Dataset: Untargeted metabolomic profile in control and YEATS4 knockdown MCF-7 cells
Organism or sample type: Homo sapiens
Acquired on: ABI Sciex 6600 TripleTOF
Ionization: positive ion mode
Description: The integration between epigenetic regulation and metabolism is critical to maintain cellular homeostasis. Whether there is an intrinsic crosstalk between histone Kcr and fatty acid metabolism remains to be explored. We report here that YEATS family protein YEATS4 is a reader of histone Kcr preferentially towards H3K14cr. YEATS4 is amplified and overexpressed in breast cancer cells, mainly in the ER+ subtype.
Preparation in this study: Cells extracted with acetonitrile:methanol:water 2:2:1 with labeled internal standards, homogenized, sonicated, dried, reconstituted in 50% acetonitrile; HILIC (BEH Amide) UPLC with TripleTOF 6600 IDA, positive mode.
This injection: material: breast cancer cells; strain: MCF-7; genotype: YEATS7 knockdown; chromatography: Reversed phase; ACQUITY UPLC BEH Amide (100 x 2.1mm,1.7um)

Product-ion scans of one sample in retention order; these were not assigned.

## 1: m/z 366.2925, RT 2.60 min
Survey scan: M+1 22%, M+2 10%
44.050|1000
71.049|55
96.091|55
97.032|55
99.999|55
108.052|110
109.054|55
110.073|221
113.040|276
114.971|55
125.077|55
142.034|55
148.993|55
150.062|55
156.079|221
161.847|55
183.058|55
235.026|55
236.102|55
240.101|110
247.124|55
257.123|110
263.732|47
279.071|55
280.065|55
297.088|55
303.894|55
348.301|55

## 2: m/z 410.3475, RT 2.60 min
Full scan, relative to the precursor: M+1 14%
55.999|57
57.013|57
60.084|172
72.058|57
86.097|229
87.099|57
109.102|57
113.036|57
125.005|114
126.009|57
127.010|172
138.074|57
141.076|57
147.933|57
156.069|57
161.929|57
165.959|57
166.064|57
167.992|57
184.079|229
185.085|229
186.085|114
191.943|57
196.914|57
212.911|57
213.268|57
219.203|57
410.352|1000

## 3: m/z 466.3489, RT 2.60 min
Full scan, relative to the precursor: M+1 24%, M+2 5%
44.053|14
71.075|14
85.003|14
86.099|142
104.111|309
111.118|14
121.086|14
122.866|14
125.002|27
137.000|14
166.068|27
168.075|14
172.052|14
181.031|68
184.077|68
186.083|14
223.134|27
240.107|86
246.250|14
266.092|14
272.047|27
283.242|14
294.330|41
312.343|68
357.204|14
410.349|54
448.360|27
466.347|1000

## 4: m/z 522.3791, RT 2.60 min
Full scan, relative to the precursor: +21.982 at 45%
184.081|1000
522.379|48

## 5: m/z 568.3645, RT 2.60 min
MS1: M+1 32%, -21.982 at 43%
184.081|1000
568.362|46

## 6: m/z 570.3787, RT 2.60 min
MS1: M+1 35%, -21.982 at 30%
184.079|1000
185.083|65
321.137|48
552.354|48
568.376|32
570.371|105

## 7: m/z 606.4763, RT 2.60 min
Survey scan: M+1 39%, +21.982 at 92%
71.891|36
86.097|36
92.950|36
101.001|36
104.111|620
125.002|72
127.979|36
138.982|36
165.952|36
170.078|36
184.079|722
204.164|36
221.872|36
237.021|36
256.078|36
256.835|72
258.118|107
260.821|36
293.911|36
309.041|36
319.675|36
335.367|36
349.939|36
369.905|36
570.371|72
588.469|194
604.605|72
606.483|1000

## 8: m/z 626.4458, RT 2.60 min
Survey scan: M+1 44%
60.082|55
93.952|27
95.996|27
104.111|355
140.041|27
149.048|27
155.830|27
161.073|27
184.079|502
188.053|27
221.079|27
228.044|27
231.779|27
233.797|27
251.714|27
258.127|55
266.840|27
267.086|27
281.841|27
300.162|27
302.746|27
316.770|55
323.858|27
344.083|27
362.100|55
606.486|164
608.443|239
626.445|1000

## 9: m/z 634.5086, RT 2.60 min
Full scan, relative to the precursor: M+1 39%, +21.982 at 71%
86.095|25
104.111|288
105.120|25
112.903|25
184.075|585
214.017|25
240.231|25
267.134|25
291.240|25
344.819|25
372.160|25
390.060|25
396.423|25
401.048|25
442.694|25
451.439|51
459.148|25
479.451|25
481.327|25
493.414|25
504.294|25
565.237|25
588.067|25
600.179|25
608.450|25
616.502|102
626.452|188
634.515|1000

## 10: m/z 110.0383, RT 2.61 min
41.945|428
45.962|428
48.045|428
49.000|428
51.054|428
54.038|428
55.032|500
56.049|1000
56.943|500
57.919|428
61.933|428
66.005|428
66.979|428
67.921|428
70.035|428
70.999|428
72.912|428
73.924|428
75.925|428
79.953|428
81.036|500
82.055|500
82.923|428
83.063|500
83.904|428
84.115|428
85.907|428
93.050|1000

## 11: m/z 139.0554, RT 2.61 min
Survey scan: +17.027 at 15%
55.030|199
67.032|88
82.041|392
92.025|178
94.042|314
110.039|734
112.041|94
119.041|1000
120.023|59
121.042|40
137.049|668
139.055|115

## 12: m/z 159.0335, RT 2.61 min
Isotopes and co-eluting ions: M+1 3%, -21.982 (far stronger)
41.041|333
41.972|286
46.030|333
52.010|286
53.038|286
57.069|286
58.054|333
63.025|333
72.044|333
76.931|667
81.072|333
82.034|333
93.048|333
95.066|333
98.979|333
104.062|333
105.046|333
111.940|286
113.923|286
115.060|667
117.059|667
117.974|286
119.036|667
124.899|286
130.075|1000
131.071|667
132.090|333
139.054|333

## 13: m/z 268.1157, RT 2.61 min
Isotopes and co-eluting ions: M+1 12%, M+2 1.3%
136.067|1000

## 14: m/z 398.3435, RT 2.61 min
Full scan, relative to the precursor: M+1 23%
60.083|94
85.030|549
136.067|1000
398.345|254

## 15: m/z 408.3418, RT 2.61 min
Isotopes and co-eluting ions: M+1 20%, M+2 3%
60.080|93
71.075|19
85.031|19
86.099|290
98.986|19
125.002|311
166.068|19
184.079|375
398.342|19
408.339|1000

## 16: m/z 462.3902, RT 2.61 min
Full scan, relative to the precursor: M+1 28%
49.930|19
51.897|19
56.050|19
60.084|75
61.055|19
71.075|37
86.096|181
93.934|19
125.003|199
136.073|19
147.069|19
166.063|19
171.080|19
184.083|268
188.165|19
201.251|19
207.028|19
221.826|19
242.135|19
243.142|19
246.782|19
269.111|19
324.250|19
341.022|94
346.198|19
408.347|536
429.118|37
462.391|1000

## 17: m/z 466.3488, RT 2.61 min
44.052|11
60.085|22
71.074|22
86.097|160
104.109|323
125.005|22
181.026|55
184.079|91
211.243|11
223.147|11
240.101|83
244.146|11
257.315|11
267.159|11
267.911|11
278.055|11
289.035|11
294.330|55
298.055|11
303.279|11
312.336|22
315.665|11
318.345|11
392.298|22
419.916|22
448.336|33
462.385|105
466.344|1000

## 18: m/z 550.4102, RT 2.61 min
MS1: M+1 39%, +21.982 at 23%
86.100|39
98.989|39
104.105|39
184.079|1000
294.325|58
466.344|341
532.390|39

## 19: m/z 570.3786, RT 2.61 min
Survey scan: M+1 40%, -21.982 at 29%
89.062|40
184.077|1000
185.093|40
186.089|40
532.390|40
550.424|40
552.378|40
570.375|99

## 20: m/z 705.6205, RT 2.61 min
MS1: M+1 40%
86.097|49
184.077|1000
185.081|89
186.087|37
705.622|239

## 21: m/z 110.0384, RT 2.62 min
42.008|428
42.919|428
43.937|428
46.039|428
47.918|428
50.002|428
54.025|500
55.031|1000
56.053|500
57.008|428
58.978|428
61.021|428
61.963|428
62.966|428
64.018|428
65.923|428
67.043|500
69.880|428
71.928|428
72.052|428
73.876|428
75.975|428
78.103|428
81.063|1000
82.060|500
83.062|1000
93.050|500
95.037|500

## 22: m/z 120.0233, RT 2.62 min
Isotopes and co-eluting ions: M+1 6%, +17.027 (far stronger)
42.032|667
42.925|286
51.024|286
52.020|333
52.895|286
56.051|333
57.036|333
57.931|286
58.068|667
58.954|286
59.073|1000
60.045|333
63.023|286
63.994|286
65.014|667
66.018|667
67.093|286
68.034|333
70.060|286
71.013|286
72.088|286
73.086|286
76.909|286
77.040|333
92.012|333
93.025|333
93.933|333
102.092|667

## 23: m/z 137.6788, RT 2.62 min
55.030|360
56.034|126
65.016|38
66.018|47
67.031|140
68.034|83
82.043|427
83.045|248
92.025|93
93.028|119
94.042|434
95.045|364
110.038|1000
111.041|753
119.039|607
120.041|920
121.024|86

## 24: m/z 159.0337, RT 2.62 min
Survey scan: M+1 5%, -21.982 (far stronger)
53.038|48
55.032|192
56.036|144
68.038|48
76.930|144
82.044|96
83.046|144
84.031|96
92.024|48
93.021|144
94.046|48
95.047|240
95.976|48
96.084|96
97.045|48
98.085|48
102.874|96
110.035|144
111.041|255
112.029|48
115.057|96
117.063|48
120.041|1000
121.022|48
126.869|48
130.071|192
132.083|96
138.051|630

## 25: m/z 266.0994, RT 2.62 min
41.040|32
45.032|32
50.056|32
57.069|65
59.051|65
73.030|65
78.964|32
94.041|32
100.077|97
101.063|32
103.042|32
105.031|32
112.065|65
119.039|32
124.037|32
130.165|162
136.064|1000
148.070|65
151.057|32
174.998|32
188.138|32
212.970|32
227.917|32
248.071|32

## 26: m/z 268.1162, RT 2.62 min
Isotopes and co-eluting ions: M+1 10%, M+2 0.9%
136.067|1000

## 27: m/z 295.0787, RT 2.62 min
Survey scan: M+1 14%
136.067|1000
159.032|874

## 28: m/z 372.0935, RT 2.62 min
60.081|51
85.030|1000
136.065|877
159.031|277
191.021|56
313.248|79

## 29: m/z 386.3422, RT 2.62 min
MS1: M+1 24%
60.082|365
71.091|53
81.073|53
85.030|1000
90.110|53
96.922|53
121.877|53
127.045|53
136.067|352
137.054|53
140.878|53
141.008|53
144.110|53
159.031|53
160.026|53
162.058|53
177.006|53
180.165|53
181.022|53
191.019|53
225.224|53
229.227|53
243.216|53
250.102|53
313.240|213
327.268|213
372.328|213
386.345|496

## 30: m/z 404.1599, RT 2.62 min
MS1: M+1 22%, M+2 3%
136.067|1000
268.114|188

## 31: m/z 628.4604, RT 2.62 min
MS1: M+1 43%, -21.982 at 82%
104.112|32
136.067|1000
184.081|31
268.121|206
628.462|59

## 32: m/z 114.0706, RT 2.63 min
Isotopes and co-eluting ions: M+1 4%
43.030|119
44.052|1000

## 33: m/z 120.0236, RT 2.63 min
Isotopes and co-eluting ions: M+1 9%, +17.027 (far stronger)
42.024|250
43.031|500
43.945|214
44.051|750
45.057|214
46.932|214
50.013|214
52.019|214
54.038|214
55.983|214
57.932|214
58.063|500
59.074|500
60.082|500
62.968|214
65.014|1000
66.038|250
68.017|250
72.049|214
74.064|214
77.019|250
86.075|500
92.028|250
93.049|250
101.916|250
102.094|250
103.055|500
114.068|500

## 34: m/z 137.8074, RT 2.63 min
55.030|230
56.033|128
65.014|36
67.032|83
68.035|96
82.041|174
83.044|224
92.025|44
93.030|116
94.044|138
95.045|336
110.038|229
111.041|811
120.043|1000
121.027|85

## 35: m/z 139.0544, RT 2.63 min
43.030|33
55.030|192
56.033|100
57.030|33
65.019|67
66.019|33
67.030|133
68.034|100
69.043|67
78.925|33
79.055|33
81.072|33
82.043|216
83.047|133
84.030|67
92.028|100
93.028|167
94.042|298
95.045|387
96.040|100
110.039|133
111.041|568
112.044|757
119.039|1000
120.041|331
121.044|631
122.025|100
139.052|958

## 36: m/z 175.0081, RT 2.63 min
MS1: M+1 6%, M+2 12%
44.050|239
58.031|120
70.067|60
77.043|60
94.046|60
103.055|120
104.049|120
105.036|60
111.042|60
112.047|60
118.069|60
119.039|60
121.032|60
124.159|51
126.016|51
127.143|51
128.043|60
130.067|989
130.999|60
132.046|1000
132.942|51
133.054|51
135.854|51
140.045|60
146.062|120
157.080|179
158.061|60
172.992|60

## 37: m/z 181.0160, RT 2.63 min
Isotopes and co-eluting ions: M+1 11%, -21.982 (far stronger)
45.048|135
48.039|68
54.987|135
56.961|68
69.033|68
80.050|68
83.083|68
84.083|135
90.037|68
92.041|68
95.073|68
98.978|1000
109.077|68
112.038|135
113.097|68
116.990|135
123.094|68
124.119|135
125.107|68
130.074|68
135.023|58
136.082|58
137.049|58
138.092|58
139.108|58
150.972|68
153.805|68
157.073|68

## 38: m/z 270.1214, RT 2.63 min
136.067|1000
137.069|510
138.069|175

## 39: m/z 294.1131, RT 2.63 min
99.028|48
113.045|72
115.023|48
136.065|1000
137.067|249
138.073|72
181.020|48

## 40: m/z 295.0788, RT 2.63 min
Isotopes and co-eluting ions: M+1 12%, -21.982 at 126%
159.032|1000

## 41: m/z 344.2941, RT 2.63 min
60.085|74
83.086|49
85.029|1000
89.062|49
98.986|74
159.031|904
183.180|49
285.223|74
290.054|49
327.098|49

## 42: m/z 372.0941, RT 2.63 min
60.083|90
85.030|1000
136.067|528
191.021|44
313.248|106

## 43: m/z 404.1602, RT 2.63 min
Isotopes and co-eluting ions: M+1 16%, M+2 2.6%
136.067|1000
268.116|204

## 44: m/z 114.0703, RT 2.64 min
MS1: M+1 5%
43.030|130
44.052|1000

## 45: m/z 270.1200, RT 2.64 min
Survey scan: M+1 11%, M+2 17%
136.067|1000
137.067|366
138.069|181

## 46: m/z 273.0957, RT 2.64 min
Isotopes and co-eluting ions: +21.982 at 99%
137.051|1000

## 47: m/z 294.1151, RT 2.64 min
136.067|64
137.051|1000

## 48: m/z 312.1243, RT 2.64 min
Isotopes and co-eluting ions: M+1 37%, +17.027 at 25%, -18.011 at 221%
43.018|34
97.034|34
101.043|34
136.067|1000
137.077|34
174.998|34
210.979|34

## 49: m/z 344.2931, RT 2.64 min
43.055|55
44.050|55
57.034|55
60.084|82
85.030|1000
86.103|55
136.065|55
144.104|55
149.099|55
285.225|55
344.295|150

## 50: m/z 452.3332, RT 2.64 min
60.081|333
85.028|667
86.095|667
104.105|1000
114.057|333
125.005|333
136.069|333
159.041|333
166.068|333
170.190|333
181.039|667
184.094|333
196.993|667
212.937|333
240.123|333
262.749|333
279.938|333
280.303|333
280.950|333
281.688|286
282.193|286
298.980|333
306.745|333
344.289|333
365.067|333
378.192|333
422.223|333
424.487|333

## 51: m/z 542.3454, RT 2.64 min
48.899|62
86.099|62
108.087|62
114.066|62
123.854|62
134.091|62
136.065|604
139.112|62
146.986|62
151.027|62
156.051|62
159.038|124
160.986|62
181.013|62
184.077|1000
203.003|62
240.066|62
241.276|62
247.869|62
266.916|62
269.053|62
270.942|62
293.107|62
389.145|124
407.142|436
483.272|186
510.407|124
542.353|124
